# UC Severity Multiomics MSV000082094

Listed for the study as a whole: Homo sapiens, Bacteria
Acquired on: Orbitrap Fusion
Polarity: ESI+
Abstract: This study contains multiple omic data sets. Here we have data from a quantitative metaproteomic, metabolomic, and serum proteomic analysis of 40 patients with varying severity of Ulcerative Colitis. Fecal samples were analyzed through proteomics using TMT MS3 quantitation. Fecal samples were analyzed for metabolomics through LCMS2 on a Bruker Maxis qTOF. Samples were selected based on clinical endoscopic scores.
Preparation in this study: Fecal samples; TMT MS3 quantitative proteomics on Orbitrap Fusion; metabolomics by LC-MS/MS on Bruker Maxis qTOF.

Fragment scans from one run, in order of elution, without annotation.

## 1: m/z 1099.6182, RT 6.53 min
```text
572.2902 = 100
573.2974 = 52
1099.6169 = 14
570.2773 = 13
492.3194 = 10
574.3084 = 7
173.0830 = 6
155.0754 = 5
571.2750 = 5
528.3342 = 4
211.1154 = 4
239.1715 = 4
203.0838 = 4
313.2732 = 4
832.4466 = 4
265.1197 = 4
339.2612 = 4
493.3159 = 4
```

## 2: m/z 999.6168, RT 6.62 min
```text
437.3022 = 100
455.3098 = 36
453.2962 = 35
235.1335 = 34
481.2866 = 30
438.3107 = 26
499.3073 = 22
435.2903 = 21
391.2981 = 20
419.2913 = 19
409.3068 = 18
483.3065 = 17
456.3240 = 16
247.1706 = 16
201.1605 = 15
439.3156 = 14
465.3093 = 14
187.1410 = 13
```

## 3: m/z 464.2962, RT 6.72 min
```text
250.1411 = 100
232.1296 = 52
251.1432 = 13
233.1345 = 10
162.0970 = 5
95.0844 = 5
336.1781 = 5
318.1620 = 4
253.1378 = 4
234.1303 = 4
176.1001 = 4
190.1211 = 4
139.0754 = 4
117.0653 = 4
127.0780 = 4
109.1026 = 4
207.0869 = 4
221.0656 = 4
```

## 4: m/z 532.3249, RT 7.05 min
```text
372.2492 = 100
354.2361 = 34
373.2576 = 25
243.1278 = 10
219.2060 = 9
214.1180 = 9
242.1107 = 8
260.1243 = 7
194.9995 = 6
326.2400 = 6
339.2856 = 5
261.1411 = 5
216.1448 = 5
136.0444 = 5
104.1090 = 5
127.1084 = 5
355.2452 = 4
179.1071 = 4
```

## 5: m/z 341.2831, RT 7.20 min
```text
135.0431 = 100
105.0352 = 35
107.0870 = 24
133.1045 = 15
163.0732 = 13
235.1472 = 11
123.1147 = 9
151.0797 = 8
91.0523 = 7
131.0895 = 7
149.1279 = 6
107.0527 = 6
256.2165 = 6
117.0666 = 6
135.0771 = 6
140.0987 = 6
185.0470 = 6
215.1835 = 6
```

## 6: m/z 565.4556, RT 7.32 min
```text
359.2954 = 100
360.2987 = 28
341.2875 = 23
323.2725 = 11
195.1394 = 10
249.1843 = 10
149.1300 = 10
181.1249 = 8
209.1523 = 8
163.1479 = 7
177.1640 = 7
223.1690 = 7
245.2249 = 7
361.3034 = 7
191.1815 = 6
263.2014 = 6
169.1219 = 5
217.1966 = 5
```

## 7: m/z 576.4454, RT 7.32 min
```text
359.2900 = 100
399.2869 = 75
341.2845 = 31
301.1393 = 28
149.1327 = 28
323.2667 = 28
263.1987 = 17
209.1517 = 17
381.2776 = 16
360.2971 = 14
195.1375 = 14
163.1492 = 14
400.2906 = 14
137.1291 = 13
177.1637 = 13
249.1838 = 13
235.1665 = 12
191.1802 = 12
```

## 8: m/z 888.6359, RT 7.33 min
```text
494.3230 = 100
512.3344 = 48
495.3264 = 34
341.2801 = 17
513.3364 = 16
496.3316 = 6
342.2838 = 4
```

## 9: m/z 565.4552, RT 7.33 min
```text
359.2898 = 100
360.2940 = 48
341.2784 = 35
177.1669 = 22
323.2679 = 22
237.1814 = 17
195.1374 = 16
135.1199 = 14
249.1782 = 11
263.1956 = 11
113.0618 = 10
217.2005 = 10
167.1086 = 10
189.1647 = 10
163.1457 = 10
151.1107 = 10
109.1026 = 10
191.1717 = 9
```

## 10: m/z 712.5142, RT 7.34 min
```text
336.2156 = 100
337.2194 = 25
318.2014 = 10
255.1206 = 5
338.2198 = 4
369.2012 = 4
209.0750 = 3
```

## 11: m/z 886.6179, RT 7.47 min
```text
494.3280 = 100
512.3356 = 55
495.3285 = 45
341.2838 = 26
513.3480 = 19
510.3178 = 17
492.3139 = 10
342.2955 = 10
455.2651 = 9
236.0905 = 7
137.0426 = 5
307.1145 = 5
496.3266 = 5
321.1751 = 5
97.0622 = 5
474.3074 = 5
101.0552 = 4
123.0791 = 4
```

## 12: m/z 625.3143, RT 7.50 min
```text
323.2528 = 100
191.1032 = 28
324.2568 = 20
251.1286 = 8
325.1221 = 6
371.1695 = 6
325.2615 = 5
123.0456 = 5
192.1080 = 4
252.1371 = 4
323.1436 = 4
209.1118 = 3
163.0746 = 3
181.0720 = 3
237.1119 = 3
166.0883 = 3
127.0792 = 3
```

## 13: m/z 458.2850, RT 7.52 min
```text
458.2795 = 100
165.0882 = 13
179.1051 = 12
440.2706 = 11
137.0590 = 10
187.1361 = 9
325.1919 = 7
197.1084 = 7
109.1026 = 7
441.2577 = 7
210.0867 = 7
283.1109 = 7
163.1089 = 6
137.0362 = 6
163.0695 = 6
155.0167 = 6
181.0812 = 6
456.2658 = 6
```

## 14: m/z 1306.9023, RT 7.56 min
```text
418.2884 = 100
436.2973 = 89
419.2915 = 33
437.3038 = 31
420.2880 = 8
458.2900 = 6
207.1429 = 6
480.2600 = 5
438.3068 = 5
293.1989 = 5
872.5879 = 4
845.1901 = 4
```

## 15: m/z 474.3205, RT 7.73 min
```text
196.0593 = 100
178.0472 = 73
165.0867 = 14
197.0612 = 14
132.0426 = 13
97.0654 = 8
160.0388 = 8
134.0572 = 8
179.1070 = 6
179.0532 = 5
153.0368 = 5
458.3933 = 4
171.1157 = 4
447.2580 = 4
135.0595 = 4
195.0997 = 4
376.2764 = 3
119.0871 = 3
```

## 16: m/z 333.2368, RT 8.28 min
```text
224.1258 = 100
195.0856 = 12
194.0801 = 9
152.1074 = 7
137.0935 = 5
150.0934 = 3
136.1097 = 3
```

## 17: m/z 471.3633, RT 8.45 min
```text
165.0864 = 100
181.1189 = 35
166.0918 = 17
325.2293 = 12
163.1076 = 10
194.1153 = 8
167.0309 = 8
225.1556 = 8
323.1703 = 8
193.0744 = 7
151.1123 = 7
165.0531 = 7
108.0935 = 7
177.0838 = 7
123.0438 = 6
109.0986 = 6
149.0241 = 6
178.0913 = 6
```

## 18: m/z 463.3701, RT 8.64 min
```text
165.0883 = 100
205.1254 = 22
191.1068 = 19
149.0965 = 14
137.0936 = 14
163.1052 = 12
219.1313 = 10
185.1357 = 10
163.0703 = 8
166.0909 = 7
201.1309 = 7
107.0889 = 7
173.0964 = 7
137.1314 = 6
399.3250 = 6
303.2331 = 5
175.0813 = 5
177.0860 = 5
```

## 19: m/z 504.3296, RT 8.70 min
```text
504.3227 = 100
236.1250 = 38
444.3062 = 29
332.1772 = 27
254.1375 = 26
181.1268 = 18
392.1977 = 18
190.1254 = 18
218.1166 = 16
389.3097 = 14
335.2402 = 13
305.1701 = 12
445.3115 = 12
208.1247 = 11
501.3313 = 11
216.0995 = 10
163.1092 = 9
209.0755 = 9
```

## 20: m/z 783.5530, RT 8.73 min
```text
392.2762 = 100
393.2787 = 20
184.0711 = 17
355.2648 = 7
295.1498 = 6
369.1903 = 6
427.1952 = 5
177.0545 = 5
335.2486 = 5
123.0385 = 5
214.1586 = 4
211.0850 = 4
165.0536 = 4
465.2205 = 4
249.1449 = 4
401.1847 = 4
136.0346 = 4
304.2418 = 4
```

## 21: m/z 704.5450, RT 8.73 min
```text
392.2790 = 100
393.2776 = 33
299.2515 = 17
335.2543 = 17
123.0416 = 6
184.0711 = 5
374.2685 = 5
336.2603 = 4
193.1681 = 4
263.2385 = 3
197.1061 = 3
154.0505 = 3
136.0413 = 3
443.2261 = 3
```

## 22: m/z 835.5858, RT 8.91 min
```text
418.2892 = 100
419.2876 = 35
137.0639 = 10
503.2526 = 6
462.2628 = 6
420.3254 = 6
311.1387 = 5
151.0389 = 5
252.1090 = 5
221.1146 = 5
211.1490 = 5
177.0854 = 5
149.1270 = 5
206.1665 = 5
194.0878 = 5
247.2403 = 5
747.4733 = 5
123.0444 = 4
```

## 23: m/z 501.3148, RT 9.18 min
```text
501.3093 = 100
123.0368 = 11
139.0740 = 7
235.1232 = 7
124.0867 = 6
135.0730 = 6
255.1065 = 6
239.0642 = 6
119.0855 = 5
197.0791 = 5
97.0666 = 5
253.1467 = 5
105.0655 = 5
209.0693 = 5
331.1952 = 5
139.0435 = 5
238.1033 = 5
169.9971 = 5
```

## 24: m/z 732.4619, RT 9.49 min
```text
732.4615 = 100
306.1662 = 28
184.0708 = 17
672.4434 = 11
260.1660 = 11
414.2999 = 11
307.1643 = 10
137.0538 = 10
123.0407 = 9
181.0765 = 8
233.1499 = 7
195.0953 = 7
475.3744 = 6
209.0743 = 6
319.1777 = 6
197.0719 = 6
288.1480 = 6
239.0541 = 6
```

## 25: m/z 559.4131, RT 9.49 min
```text
177.0861 = 100
193.1167 = 74
181.0805 = 22
309.1997 = 16
199.0929 = 16
281.1684 = 16
448.2593 = 16
193.0794 = 14
197.0751 = 14
137.0952 = 11
153.0468 = 10
178.0903 = 10
123.0383 = 9
208.1384 = 9
413.2837 = 9
309.1186 = 9
200.0875 = 9
255.1145 = 9
```

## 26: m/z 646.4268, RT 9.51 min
```text
646.4281 = 100
234.1470 = 38
586.4016 = 30
280.1509 = 27
534.3000 = 19
262.1441 = 17
207.1341 = 17
474.2759 = 14
279.1188 = 12
535.2996 = 9
362.1582 = 9
329.1532 = 8
422.1819 = 7
223.0941 = 6
224.0956 = 6
588.4300 = 5
195.0998 = 5
265.1070 = 5
```

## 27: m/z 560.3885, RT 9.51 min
```text
560.3823 = 100
177.0867 = 57
448.2601 = 45
193.1143 = 25
178.0876 = 14
449.2693 = 14
151.1435 = 14
197.0757 = 12
558.3546 = 12
237.1349 = 11
121.0636 = 10
388.2411 = 9
193.1412 = 9
236.1396 = 9
236.1164 = 9
319.1785 = 8
143.0505 = 8
447.2158 = 7
```

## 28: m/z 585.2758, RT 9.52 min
```text
299.1397 = 100
300.1530 = 17
183.0612 = 15
181.0800 = 11
209.0798 = 10
123.0397 = 9
179.1019 = 8
267.1179 = 8
281.1367 = 7
323.1451 = 7
178.0912 = 7
251.1227 = 7
191.1033 = 7
301.1544 = 6
281.1635 = 6
329.1686 = 6
525.4078 = 6
237.1081 = 6
```

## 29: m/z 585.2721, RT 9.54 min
```text
299.1395 = 100
300.1441 = 16
271.1438 = 15
182.0876 = 9
209.0783 = 9
301.1555 = 9
137.0614 = 8
195.0970 = 7
237.1172 = 6
295.1525 = 6
179.0707 = 6
193.0843 = 5
331.1547 = 5
254.1181 = 5
125.0239 = 5
196.0767 = 5
236.2147 = 5
198.0802 = 5
```

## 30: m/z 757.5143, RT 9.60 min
```text
757.5210 = 100
186.1224 = 43
215.1450 = 33
184.0702 = 32
447.2949 = 31
123.0407 = 28
389.2533 = 27
175.1325 = 25
441.2133 = 24
397.1851 = 21
117.0917 = 21
253.1023 = 20
399.1983 = 20
157.1201 = 20
385.1840 = 20
233.1769 = 19
505.3355 = 19
273.1862 = 19
```
